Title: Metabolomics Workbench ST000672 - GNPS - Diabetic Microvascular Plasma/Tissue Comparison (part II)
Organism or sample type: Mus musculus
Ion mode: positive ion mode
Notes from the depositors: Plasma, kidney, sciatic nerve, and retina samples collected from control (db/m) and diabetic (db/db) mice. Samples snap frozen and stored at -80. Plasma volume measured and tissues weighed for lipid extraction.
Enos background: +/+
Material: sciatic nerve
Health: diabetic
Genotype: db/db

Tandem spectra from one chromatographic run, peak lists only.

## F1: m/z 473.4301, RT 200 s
88.1133 (47); 413.2620 (32); 473.4303 (100)

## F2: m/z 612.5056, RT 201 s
89.0625 (1); 133.0865 (2); 221.0793 (2); 221.1381 (2); 222.1067 (2); 357.0681 (2); 371.2209 (5); 457.0041 (4); 457.0282 (2); 487.0626 (22); 499.1021 (2); 552.2579 (5); 595.4713 (24); 595.5213 (6); 612.4999 (100)

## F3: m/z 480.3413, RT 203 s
59.0637 (3); 88.1135 (71); 89.1168 (29); 90.1178 (1); 281.0445 (2); 308.3302 (11); 326.3445 (2); 339.2843 (2); 372.9709 (4); 406.3135 (3); 462.3407 (4); 463.3929 (3); 480.3428 (100)

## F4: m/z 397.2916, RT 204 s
88.1146 (7); 129.0737 (1); 155.0305 (21); 173.0403 (3); 173.0461 (7); 173.0520 (5); 216.9496 (3); 256.9597 (12); 285.1757 (18); 318.9077 (9); 337.2125 (9); 397.2965 (100)

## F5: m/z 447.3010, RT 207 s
187.0881 (1); 188.0972 (1); 203.1177 (13); 216.1410 (1); 230.1582 (7); 231.1493 (10); 245.1729 (3); 280.9608 (4); 343.0185 (1); 345.1627 (1); 348.3271 (5); 384.3466 (3); 389.2215 (12); 391.2186 (3); 391.2344 (3); 447.2974 (100)

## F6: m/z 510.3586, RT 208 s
57.0372 (1); 88.1104 (2); 104.1070 (3); 184.0755 (12); 369.3220 (9); 369.3458 (13); 492.3372 (10); 510.3564 (100)

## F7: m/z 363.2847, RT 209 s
84.0842 (1); 123.1176 (1); 149.0210 (2); 154.9578 (1); 183.1132 (1); 198.9785 (7); 199.0107 (1); 205.0765 (1); 215.9859 (1); 217.9295 (1); 234.1185 (1); 241.0243 (1); 242.9450 (3); 242.9840 (7); 251.0504 (2); 251.1030 (1); 258.9897 (2); 259.0377 (3); 260.9457 (1); 262.1514 (3); 275.1079 (1); 277.9584 (1); 280.1819 (2); 280.2031 (1); 302.9487 (1); 303.0202 (2); 303.0435 (1); 303.0568 (1); 303.1047 (1); 303.1490 (1); 305.2063 (1); 321.1627 (1); 321.1999 (1); 321.9827 (1); 328.2802 (2); 363.2852 (100)

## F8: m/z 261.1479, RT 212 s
54.9862 (2); 56.9669 (3); 88.1115 (6); 98.9763 (100); 99.0132 (6); 99.9800 (32); 101.9503 (2); 140.0000 (20); 140.0105 (7); 141.0022 (27); 141.0388 (17); 158.9935 (23); 159.0339 (36); 159.9058 (5); 159.9994 (24); 160.0373 (19); 174.1116 (4); 200.9740 (6); 201.0220 (3); 201.0380 (3); 201.0660 (15); 219.0218 (3); 220.0570 (7); 220.0916 (5)

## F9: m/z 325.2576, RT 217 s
84.0809 (17); 85.0441 (10); 88.1131 (100); 139.0109 (12); 140.0128 (12); 141.0636 (4); 141.0947 (16); 170.1251 (5); 180.1655 (19); 181.0607 (14); 196.1443 (34); 208.1695 (58); 223.1061 (79); 223.1262 (9); 224.1061 (17); 224.1304 (16); 224.1652 (36); 238.1564 (50); 242.1082 (5); 242.1785 (5); 283.1371 (23); 283.1846 (12); 288.9208 (12); 307.3016 (6); 308.2574 (20); 325.2542 (73)

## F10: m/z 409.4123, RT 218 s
71.0876 (4); 113.1317 (3); 114.1360 (2); 121.0272 (2); 149.0232 (100); 150.0266 (48); 167.0323 (17); 168.0375 (8); 262.1505 (4); 279.1564 (8); 280.1614 (11); 391.2850 (3); 392.2863 (91)

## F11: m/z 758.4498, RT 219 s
88.1135 (7); 184.0731 (16); 280.1785 (2); 281.0533 (1); 415.0160 (1); 429.0976 (4); 503.1173 (5); 636.8002 (1); 698.1569 (1); 698.2250 (6); 741.5693 (1); 758.4456 (100)

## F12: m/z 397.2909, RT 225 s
59.0651 (1); 88.1162 (8); 155.0307 (12); 173.0405 (8); 184.0782 (1); 216.9401 (2); 254.1462 (1); 285.1697 (15); 337.0966 (4); 338.9722 (2); 397.2942 (100)

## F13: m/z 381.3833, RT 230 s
88.1191 (21); 102.1245 (9); 102.1303 (15); 126.0828 (8); 141.1049 (11); 143.1611 (9); 172.9462 (30); 191.0992 (8); 192.1103 (10); 195.1181 (9); 196.1297 (18); 199.0859 (15); 200.9773 (8); 210.0925 (8); 214.9638 (11); 214.9956 (36); 216.9290 (8); 218.9447 (28); 254.1196 (9); 254.1365 (12); 255.1477 (12); 260.9571 (44); 277.0056 (6); 279.0908 (6); 280.0981 (55); 280.1659 (9); 280.2036 (16); 298.0876 (6); 298.1412 (13); 321.0355 (10); 321.1632 (13); 321.1860 (7); 336.3235 (10); 339.1937 (17); 364.3090 (28); 381.3863 (100)

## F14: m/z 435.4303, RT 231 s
88.1141 (37); 100.1146 (53); 103.1311 (3); 127.0880 (7); 238.1563 (7); 256.9771 (10); 334.1631 (8); 334.1889 (8); 352.1723 (14); 352.2047 (36); 373.2238 (9); 375.2761 (30); 393.2416 (15); 435.4350 (100)

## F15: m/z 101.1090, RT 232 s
54.0504 (1); 54.9909 (1); 55.0574 (9); 55.0675 (2); 56.0609 (16); 56.9847 (1); 59.0522 (4); 59.0631 (23); 60.0470 (1); 83.0833 (3); 84.0901 (17); 101.1098 (100)

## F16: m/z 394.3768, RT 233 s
57.0737 (4); 59.0616 (13); 71.0860 (9); 84.0785 (7); 88.1149 (8); 100.1103 (4); 113.1338 (6); 133.0837 (6); 138.0959 (4); 149.0236 (96); 150.0248 (89); 151.0278 (100); 152.0305 (35); 167.0304 (5); 168.0405 (12); 169.0370 (14); 170.0345 (3); 177.1128 (5); 191.1103 (4); 195.1228 (10); 226.1141 (4); 240.1757 (12); 262.1517 (6); 281.1572 (10); 281.1723 (4); 282.1660 (5); 295.0872 (6); 299.1477 (6); 311.1717 (3); 311.1954 (11); 352.2191 (7); 352.2892 (13); 377.2577 (33); 377.3235 (20); 377.3460 (5); 394.3778 (7)

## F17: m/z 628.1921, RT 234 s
73.0501 (4); 147.0611 (5); 207.0315 (5); 223.0645 (26); 225.0298 (3); 238.1495 (3); 241.0721 (9); 266.9969 (32); 281.0490 (21); 297.0837 (16); 341.0096 (3); 341.0175 (9); 355.0674 (66); 371.1000 (100); 429.0833 (17); 445.1182 (30); 523.9278 (4); 610.4229 (5); 611.1605 (4); 628.1837 (69)

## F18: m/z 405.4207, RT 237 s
57.0714 (1); 84.0810 (2); 149.0242 (8); 167.0344 (1); 237.2314 (7); 239.1500 (1); 322.1801 (1); 322.2092 (2); 322.2295 (1); 405.4197 (100)

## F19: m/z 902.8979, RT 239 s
649.2097 (2); 689.2393 (3); 767.2865 (7); 768.2901 (6); 807.3171 (5); 808.3204 (4); 885.3636 (63); 886.3662 (100); 887.3697 (3)

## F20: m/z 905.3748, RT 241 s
769.2932 (3); 770.2922 (5); 810.3269 (4); 885.3638 (13); 886.3671 (13); 887.3683 (9); 888.3741 (100)

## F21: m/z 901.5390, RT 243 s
531.1258 (2); 665.2227 (6); 689.2444 (5); 729.2712 (6); 730.2840 (7); 767.2793 (13); 768.2768 (3); 768.3259 (4); 783.2642 (4); 783.3035 (7); 807.3246 (4); 808.3231 (11); 885.3601 (100); 886.3118 (3); 886.3631 (15); 892.3729 (9); 893.3802 (9); 894.3918 (5)

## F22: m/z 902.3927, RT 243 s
649.2100 (5); 689.2407 (6); 729.2725 (2); 767.2866 (13); 807.3187 (11); 882.5396 (2); 885.3633 (100); 886.3661 (15); 887.3219 (3); 902.3896 (11)

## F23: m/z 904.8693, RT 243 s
651.2134 (2); 691.2456 (3); 767.2847 (3); 768.2916 (3); 769.2950 (8); 770.2927 (3); 807.3244 (2); 809.3246 (6); 810.3292 (3); 885.3640 (35); 886.3648 (14); 887.3710 (100); 888.3738 (70); 889.3784 (3); 902.3933 (2); 904.8644 (8)

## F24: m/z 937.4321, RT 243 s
689.2493 (2); 767.2627 (2); 767.2874 (3); 885.3538 (100); 886.3654 (25); 902.3969 (13); 903.4007 (2); 907.3410 (2)

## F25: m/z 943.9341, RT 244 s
59.0639 (17); 767.2789 (5); 768.3092 (5); 885.3589 (100); 886.3704 (37); 887.3760 (8); 902.3937 (6); 904.8433 (7); 905.3452 (21); 905.8488 (5)

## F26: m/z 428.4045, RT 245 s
57.0751 (1); 60.0852 (2); 88.1131 (16); 100.1132 (3); 102.1288 (13); 121.0745 (1); 271.1549 (7); 345.1577 (2); 368.3879 (65); 393.2313 (2); 410.3466 (2); 411.2692 (5); 411.4094 (1); 428.4060 (100)

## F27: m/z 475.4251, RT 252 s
59.0658 (1); 88.1140 (2); 123.1190 (4); 251.0462 (4); 295.1961 (4); 307.1115 (4); 336.2872 (3); 355.0653 (3); 355.2608 (1); 363.1640 (15); 374.3371 (2); 392.1871 (1); 393.3228 (3); 397.3527 (3); 402.3348 (18); 415.2684 (7); 419.2403 (6); 475.4275 (100)

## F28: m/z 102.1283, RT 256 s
58.0700 (1); 60.0475 (39); 60.0842 (29); 74.0987 (1); 102.1298 (100)

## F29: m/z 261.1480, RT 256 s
54.9913 (7); 98.9748 (100); 99.9783 (26); 139.0050 (7); 139.9986 (18); 141.0019 (32); 158.9943 (8); 160.0327 (12); 201.0630 (13); 220.0884 (9)

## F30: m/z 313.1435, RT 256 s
88.1092 (5); 91.0541 (49); 91.0705 (11); 149.0233 (100); 184.1021 (9); 205.0870 (35); 205.1038 (7); 313.1408 (51)

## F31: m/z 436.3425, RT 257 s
71.0915 (2); 113.1271 (2); 113.1393 (3); 121.0312 (2); 149.0226 (43); 167.0264 (1); 167.0371 (7); 261.1488 (4); 279.1635 (9); 391.2836 (58); 419.3167 (3); 419.3470 (4); 436.3390 (100)

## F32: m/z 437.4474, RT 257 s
71.0900 (6); 88.1121 (25); 100.1104 (16); 149.0223 (64); 150.0244 (36); 167.0325 (26); 168.0346 (7); 172.0459 (9); 207.0702 (10); 256.9640 (11); 279.1551 (3); 280.1630 (8); 350.3424 (9); 354.2101 (10); 377.2782 (38); 379.2280 (7); 391.2667 (10); 391.2883 (10); 392.2876 (100); 437.4527 (88)

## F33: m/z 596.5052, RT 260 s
89.0579 (2); 133.0855 (3); 177.1110 (1); 184.0683 (1); 206.0762 (1); 239.2538 (1); 327.1963 (4); 339.2073 (1); 341.3305 (1); 341.3683 (1); 349.2667 (2); 377.2791 (2); 411.2689 (2); 413.2721 (2); 414.9293 (1); 458.9998 (2); 489.0521 (4); 519.3021 (2); 534.2633 (3); 536.2739 (2); 561.3803 (1); 561.4714 (1); 579.4780 (34); 579.5200 (1); 596.5056 (100)

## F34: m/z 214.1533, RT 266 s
113.0358 (31); 127.0391 (3); 127.0874 (35); 155.0771 (14); 197.1256 (100); 214.1560 (83)

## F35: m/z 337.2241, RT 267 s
157.0222 (43); 208.1460 (100); 279.1033 (58)

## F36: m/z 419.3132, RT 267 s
57.0783 (15); 71.0889 (15); 85.1018 (5); 88.1129 (2); 127.1465 (17); 149.0213 (37); 167.0361 (4); 174.9282 (2); 275.1636 (26); 293.1669 (8); 307.0986 (9); 419.3127 (100)

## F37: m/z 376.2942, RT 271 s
88.1134 (6); 256.9583 (14); 315.9915 (10); 341.3022 (20); 376.2969 (100)

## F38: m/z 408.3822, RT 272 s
71.0884 (2); 113.1330 (3); 149.0240 (100); 167.0338 (11); 261.1488 (3); 279.1594 (10); 391.2847 (68); 408.3871 (5)

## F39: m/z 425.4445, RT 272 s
88.0769 (10); 88.1142 (100); 240.1503 (3); 425.4462 (49)

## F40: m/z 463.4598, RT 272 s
165.9840 (1); 179.0049 (2); 326.0318 (2); 342.0213 (1); 390.3734 (15); 422.3955 (3); 428.2466 (10); 428.2671 (14); 446.2946 (3); 446.4272 (8); 463.4596 (100)
